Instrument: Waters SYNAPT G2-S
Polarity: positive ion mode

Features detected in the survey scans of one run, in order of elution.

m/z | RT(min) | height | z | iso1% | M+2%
165.9119 | 22.44 | 3.2e2 | - | - | -
281.8664 | 22.44 | 2.6e2 | - | - | -
408.8501 | 22.44 | 2.5e2 | - | - | -
357.8052 | 22.52 | 5.4e2 | - | - | -
357.8505 | 22.52 | 5.3e2 | - | - | -
355.0700 | 22.52 | 4.8e2 | - | - | -
447.8096 | 22.52 | 4.7e2 | - | - | -
456.7612 | 22.52 | 4.3e2 | - | - | -
295.1930 | 22.52 | 4.0e2 | - | - | -
280.8729 | 22.52 | 3.6e2 | - | - | -
363.8185 | 22.52 | 3.2e2 | - | - | -
316.8647 | 22.52 | 2.8e2 | - | - | -
232.8898 | 22.57 | 5.4e2 | - | - | -
234.9291 | 22.57 | 4.4e2 | - | - | -
310.8738 | 22.57 | 4.3e2 | - | - | -
324.8940 | 22.57 | 3.2e2 | - | - | -
395.8270 | 22.57 | 3.2e2 | - | - | -
188.9170 | 22.57 | 2.6e2 | - | - | -
299.8368 | 22.57 | 2.6e2 | - | - | -
314.8461 | 22.57 | 1.8e2 | - | - | -
409.8231 | 22.63 | 5.0e2 | - | - | -
385.8019 | 22.63 | 4.3e2 | - | - | -
170.9283 | 22.63 | 3.9e2 | - | - | -
251.9062 | 22.63 | 3.7e2 | - | - | -
424.7886 | 22.63 | 3.6e2 | - | - | -
370.8233 | 22.63 | 3.4e2 | - | - | -
245.8968 | 22.63 | 3.2e2 | - | - | -
287.8827 | 22.63 | 2.5e2 | - | - | -
476.8151 | 22.63 | 1.8e2 | - | - | -
192.9486 | 22.71 | 1.2e3 | - | - | -
318.8615 | 22.71 | 7.4e2 | - | - | -
194.9355 | 22.71 | 6.6e2 | - | - | -
401.8042 | 22.71 | 6.2e2 | - | - | -
295.8397 | 22.71 | 5.6e2 | - | - | -
209.9393 | 22.71 | 5.3e2 | - | - | -
323.8315 | 22.71 | 3.9e2 | - | - | -
381.8121 | 22.71 | 3.8e2 | - | - | -
184.8854 | 22.71 | 3.7e2 | - | - | -
297.8721 | 22.71 | 3.1e2 | - | - | -
464.7789 | 22.71 | 2.6e2 | - | - | -
224.9107 | 22.77 | 1.4e3 | 1 | 27 | 23
258.8867 | 22.77 | 1.2e3 | - | - | -
269.8717 | 22.77 | 7.0e2 | - | - | -
286.8809 | 22.77 | 5.3e2 | - | - | -
164.9301 | 22.77 | 5.2e2 | - | - | -
252.9060 | 22.77 | 5.1e2 | - | - | -
198.9040 | 22.77 | 4.5e2 | - | - | -
240.9187 | 22.77 | 4.4e2 | - | - | -
492.7768 | 22.77 | 4.2e2 | - | - | -
341.8420 | 22.77 | 3.7e2 | - | - | -
347.8563 | 22.77 | 3.5e2 | - | - | -
435.7870 | 22.77 | 3.1e2 | - | - | -
315.8582 | 22.77 | 3.0e2 | - | - | -
366.8385 | 22.77 | 2.2e2 | - | - | -
304.8934 | 22.85 | 6.1e2 | - | - | -
309.8538 | 22.85 | 5.5e2 | - | - | -
218.8649 | 22.85 | 5.0e2 | - | - | -
247.8960 | 22.85 | 4.7e2 | - | - | -
217.8943 | 22.85 | 4.3e2 | - | - | -
242.8762 | 22.85 | 4.2e2 | - | - | -
474.7707 | 22.85 | 4.1e2 | - | - | -
312.8380 | 22.85 | 3.8e2 | - | - | -
306.8957 | 22.85 | 3.7e2 | - | - | -
278.8333 | 22.85 | 3.7e2 | - | - | -
412.7616 | 22.85 | 3.6e2 | - | - | -
396.7818 | 22.85 | 3.4e2 | - | - | -
334.8424 | 22.85 | 3.3e2 | - | - | -
429.7689 | 22.85 | 3.2e2 | - | - | -
327.8303 | 22.85 | 2.4e2 | - | - | -
421.8194 | 22.85 | 2.3e2 | - | - | -
509.7478 | 22.85 | 2.2e2 | - | - | -
475.8085 | 22.85 | 2.2e2 | - | - | -
196.9111 | 22.90 | 5.1e2 | - | - | -
430.9110 | 22.90 | 4.0e2 | - | - | -
174.9375 | 22.90 | 3.9e2 | - | - | -
408.7908 | 22.90 | 3.9e2 | - | - | -
216.9420 | 22.90 | 3.8e2 | - | - | -
319.8518 | 22.90 | 3.7e2 | - | - | -
434.7767 | 22.90 | 3.3e2 | - | - | -
208.9146 | 22.90 | 3.0e2 | - | - | -
408.8223 | 22.90 | 2.9e2 | - | - | -
398.8320 | 22.90 | 2.9e2 | - | - | -
248.8618 | 22.90 | 2.8e2 | - | - | -
296.8703 | 22.90 | 2.8e2 | - | - | -
463.7762 | 22.90 | 2.6e2 | - | - | -
346.8561 | 22.90 | 2.6e2 | - | - | -
411.7557 | 22.90 | 2.2e2 | - | - | -
308.8692 | 22.98 | 1.2e3 | - | - | -
290.8615 | 22.98 | 6.3e2 | - | - | -
340.8445 | 22.98 | 4.8e2 | - | - | -
263.8708 | 22.98 | 4.6e2 | - | - | -
252.9085 | 22.98 | 3.9e2 | - | - | -
220.8662 | 22.98 | 3.8e2 | - | - | -
229.8919 | 22.98 | 3.7e2 | - | - | -
439.7891 | 22.98 | 3.6e2 | - | - | -
417.7741 | 22.98 | 3.5e2 | - | - | -
247.8804 | 22.98 | 3.4e2 | - | - | -
411.7974 | 22.98 | 3.2e2 | - | - | -
283.8830 | 22.98 | 2.8e2 | - | - | -
284.9040 | 22.98 | 2.7e2 | - | - | -
365.8241 | 22.98 | 2.6e2 | - | - | -
419.7798 | 23.04 | 6.1e2 | - | - | -
318.8519 | 23.04 | 4.4e2 | - | - | -
255.8776 | 23.04 | 4.3e2 | - | - | -
219.0563 | 23.04 | 4.0e2 | - | - | -
250.9135 | 23.04 | 3.6e2 | - | - | -
364.8230 | 23.04 | 3.6e2 | - | - | -
394.7936 | 23.04 | 3.5e2 | - | - | -
286.9201 | 23.04 | 3.1e2 | - | - | -
302.8209 | 23.04 | 2.8e2 | - | - | -
417.8065 | 23.04 | 2.6e2 | - | - | -
156.9624 | 23.04 | 2.6e2 | - | - | -
310.8553 | 23.04 | 2.6e2 | - | - | -
114.9483 | 23.04 | 2.4e2 | - | - | -
332.8422 | 23.10 | 5.4e2 | - | - | -
347.8444 | 23.10 | 4.8e2 | - | - | -
294.8915 | 23.10 | 4.6e2 | - | - | -
325.8412 | 23.10 | 4.4e2 | - | - | -
367.8396 | 23.10 | 3.9e2 | - | - | -
375.8124 | 23.10 | 3.5e2 | - | - | -
398.7930 | 23.10 | 2.7e2 | - | - | -
325.8605 | 23.10 | 2.3e2 | - | - | -
259.8832 | 23.18 | 7.0e2 | - | - | -
336.8650 | 23.18 | 5.9e2 | - | - | -
399.7928 | 23.18 | 4.1e2 | - | - | -
133.9117 | 23.18 | 3.9e2 | - | - | -
380.8264 | 23.18 | 3.8e2 | - | - | -
424.8940 | 23.18 | 3.7e2 | - | - | -
407.7856 | 23.18 | 3.1e2 | - | - | -
320.8589 | 23.18 | 3.1e2 | - | - | -
224.1268 | 23.18 | 2.9e2 | - | - | -
291.8519 | 23.18 | 2.7e2 | - | - | -
456.7653 | 23.18 | 2.4e2 | - | - | -
321.8742 | 23.18 | 2.2e2 | - | - | -
206.9171 | 23.18 | 2.1e2 | - | - | -
267.8746 | 23.23 | 9.4e2 | - | - | -
453.7854 | 23.23 | 4.0e2 | - | - | -
219.9362 | 23.23 | 3.8e2 | - | - | -
129.1383 | 23.23 | 3.5e2 | - | - | -
254.8988 | 23.23 | 3.5e2 | - | - | -
251.8671 | 23.23 | 3.2e2 | - | - | -
193.9074 | 23.23 | 2.8e2 | - | - | -
193.9300 | 23.31 | 7.0e2 | - | - | -
264.8612 | 23.31 | 4.8e2 | - | - | -
219.8585 | 23.31 | 4.1e2 | - | - | -
391.8159 | 23.31 | 3.9e2 | - | - | -
242.9234 | 23.31 | 3.7e2 | - | - | -
384.8554 | 23.31 | 3.3e2 | - | - | -
126.9715 | 23.31 | 2.9e2 | - | - | -
306.8903 | 23.31 | 2.5e2 | - | - | -
485.7943 | 23.31 | 2.5e2 | - | - | -
379.8197 | 23.37 | 5.8e2 | - | - | -
365.8186 | 23.37 | 3.1e2 | - | - | -
322.8843 | 23.37 | 2.9e2 | - | - | -
440.7882 | 23.37 | 2.6e2 | - | - | -
414.2677 | 23.45 | 5.7e2 | - | - | -
412.8019 | 23.45 | 4.4e2 | - | - | -
202.9307 | 23.45 | 4.3e2 | - | - | -
296.9064 | 23.45 | 4.3e2 | - | - | -
409.8151 | 23.45 | 4.1e2 | - | - | -
268.8775 | 23.45 | 4.0e2 | - | - | -
236.9033 | 23.45 | 3.6e2 | - | - | -
447.8135 | 23.45 | 3.5e2 | - | - | -
368.8303 | 23.45 | 3.2e2 | - | - | -
348.0700 | 23.45 | 2.9e2 | - | - | -
342.8415 | 23.45 | 2.8e2 | - | - | -
262.9186 | 23.51 | 6.0e2 | - | - | -
340.8056 | 23.51 | 3.5e2 | - | - | -
276.8928 | 23.51 | 3.4e2 | - | - | -
302.8558 | 23.51 | 3.3e2 | - | - | -
272.8805 | 23.51 | 3.2e2 | - | - | -
297.8761 | 23.51 | 3.1e2 | - | - | -
363.7888 | 23.51 | 2.1e2 | - | - | -
234.8623 | 23.56 | 7.3e2 | - | - | -
248.8850 | 23.56 | 4.5e2 | - | - | -
412.7953 | 23.56 | 3.9e2 | - | - | -
353.8385 | 23.56 | 3.0e2 | - | - | -
305.8641 | 23.56 | 2.9e2 | - | - | -
282.9047 | 23.64 | 9.0e2 | - | - | -
198.9063 | 23.64 | 4.5e2 | - | - | -
191.9164 | 23.64 | 4.3e2 | - | - | -
429.2406 | 23.64 | 3.7e2 | - | - | -
345.8562 | 23.64 | 3.6e2 | - | - | -
234.9490 | 23.64 | 2.9e2 | - | - | -
254.8962 | 23.64 | 2.9e2 | - | - | -
276.9338 | 23.64 | 2.2e2 | - | - | -
269.9084 | 23.70 | 5.8e2 | - | - | -
286.8852 | 23.70 | 4.2e2 | - | - | -
387.8426 | 23.70 | 3.9e2 | - | - | -
492.7827 | 23.70 | 3.7e2 | - | - | -
325.8319 | 23.70 | 3.4e2 | - | - | -
352.8342 | 23.70 | 3.3e2 | - | - | -
447.8074 | 23.70 | 2.8e2 | - | - | -
439.7968 | 23.70 | 2.7e2 | - | - | -
427.7889 | 23.70 | 2.7e2 | - | - | -
186.9137 | 23.70 | 2.7e2 | - | - | -
119.0896 | 23.70 | 2.6e2 | - | - | -
234.8833 | 23.70 | 2.6e2 | - | - | -
238.8862 | 23.70 | 2.2e2 | - | - | -
351.8409 | 23.70 | 1.9e2 | - | - | -
235.1693 | 23.78 | 4.6e2 | - | - | -
168.9239 | 23.78 | 4.5e2 | - | - | -
219.9301 | 23.78 | 4.1e2 | - | - | -
196.9049 | 23.78 | 3.3e2 | - | - | -
252.8742 | 23.78 | 3.1e2 | - | - | -
428.8718 | 23.78 | 2.8e2 | - | - | -
387.8159 | 23.78 | 2.5e2 | - | - | -
404.8058 | 23.78 | 2.4e2 | - | - | -
218.9268 | 23.84 | 9.3e2 | - | - | -
218.8672 | 23.84 | 6.6e2 | - | - | -
469.7948 | 23.84 | 4.6e2 | - | - | -
475.8087 | 23.84 | 4.6e2 | - | - | -
311.8345 | 23.84 | 4.3e2 | - | - | -
242.8840 | 23.84 | 4.2e2 | - | - | -
437.8175 | 23.84 | 3.7e2 | - | - | -
319.8469 | 23.84 | 3.6e2 | - | - | -
179.0634 | 23.84 | 3.5e2 | - | - | -
387.8054 | 23.84 | 3.4e2 | - | - | -
321.8809 | 23.84 | 3.0e2 | - | - | -
445.8028 | 23.84 | 2.8e2 | - | - | -
269.8695 | 23.92 | 4.4e2 | - | - | -
346.8519 | 23.92 | 3.3e2 | - | - | -
193.9420 | 23.92 | 2.7e2 | - | - | -
478.7851 | 23.92 | 2.4e2 | - | - | -
331.8405 | 23.97 | 4.9e2 | - | - | -
340.8319 | 23.97 | 4.7e2 | - | - | -
323.8288 | 23.97 | 4.5e2 | - | - | -
228.9330 | 23.97 | 4.1e2 | - | - | -
484.7632 | 23.97 | 3.8e2 | - | - | -
116.9746 | 23.97 | 3.1e2 | - | - | -
251.8995 | 23.97 | 1.8e2 | - | - | -
379.8237 | 24.03 | 7.4e2 | 1 | 37 | -
257.1434 | 24.03 | 5.0e2 | - | - | -
194.9386 | 24.03 | 4.4e2 | - | - | -
308.8603 | 24.03 | 4.3e2 | - | - | -
230.9299 | 24.03 | 4.0e2 | - | - | -
376.8510 | 24.03 | 3.8e2 | - | - | -
374.8122 | 24.03 | 2.7e2 | - | - | -
238.8907 | 24.03 | 2.5e2 | - | - | -
264.8553 | 24.03 | 2.1e2 | - | - | -
295.8672 | 24.11 | 7.9e2 | - | - | -
245.8941 | 24.11 | 7.0e2 | - | - | -
241.8858 | 24.11 | 6.3e2 | - | - | -
399.8051 | 24.11 | 5.4e2 | - | - | -
348.0679 | 24.11 | 4.3e2 | - | - | -
224.1266 | 24.11 | 3.3e2 | - | - | -
274.8914 | 24.11 | 2.5e2 | - | - | -
313.8766 | 24.17 | 7.5e2 | - | - | -
349.8217 | 24.17 | 3.4e2 | - | - | -
409.8241 | 24.17 | 3.3e2 | - | - | -
553.7454 | 24.17 | 2.9e2 | - | - | -
311.8607 | 24.17 | 2.6e2 | - | - | -
407.8202 | 24.25 | 8.7e2 | - | - | -
141.9584 | 24.25 | 8.4e2 | - | - | -
363.8615 | 24.25 | 6.9e2 | - | - | -
396.7937 | 24.25 | 5.9e2 | - | - | -
264.8991 | 24.25 | 5.8e2 | - | - | -
255.8788 | 24.25 | 5.0e2 | - | - | -
156.0774 | 24.25 | 4.6e2 | - | - | -
281.8579 | 24.25 | 4.5e2 | - | - | -
425.7964 | 24.25 | 4.4e2 | - | - | -
453.7847 | 24.25 | 3.7e2 | - | - | -
477.7777 | 24.25 | 3.5e2 | - | - | -
353.8333 | 24.25 | 3.3e2 | - | - | -
244.9083 | 24.25 | 3.1e2 | - | - | -
203.0522 | 24.25 | 3.1e2 | - | - | -
161.0963 | 24.25 | 2.7e2 | - | - | -
424.7948 | 24.25 | 2.3e2 | - | - | -
262.8613 | 24.30 | 1.1e3 | - | - | -
354.8691 | 24.30 | 3.3e2 | - | - | -
242.8802 | 24.38 | 5.1e2 | - | - | -
272.8814 | 24.38 | 3.1e2 | - | - | -
411.7956 | 24.38 | 3.1e2 | - | - | -
258.8851 | 24.44 | 8.7e2 | - | - | -
325.8367 | 24.44 | 7.0e2 | - | - | -
236.9373 | 24.44 | 6.6e2 | - | - | -
332.8484 | 24.44 | 4.1e2 | - | - | -
280.9087 | 24.44 | 3.6e2 | - | - | -
251.8704 | 24.44 | 3.2e2 | - | - | -
391.8189 | 24.44 | 3.0e2 | - | - | -
370.8295 | 24.44 | 2.6e2 | - | - | -
250.8967 | 24.50 | 1.0e3 | - | - | -
309.8684 | 24.50 | 5.8e2 | - | - | -
247.8889 | 24.50 | 4.1e2 | - | - | -
309.9353 | 24.50 | 3.9e2 | - | - | -
297.8746 | 24.50 | 3.2e2 | - | - | -
218.8633 | 24.50 | 3.0e2 | - | - | -
417.7825 | 24.50 | 2.3e2 | - | - | -
308.8635 | 24.58 | 6.8e2 | - | - | -
407.8241 | 24.63 | 6.4e2 | - | - | -
418.7753 | 24.63 | 3.5e2 | - | - | -
337.8641 | 24.71 | 5.1e2 | - | - | -
318.8205 | 24.71 | 2.5e2 | - | - | -
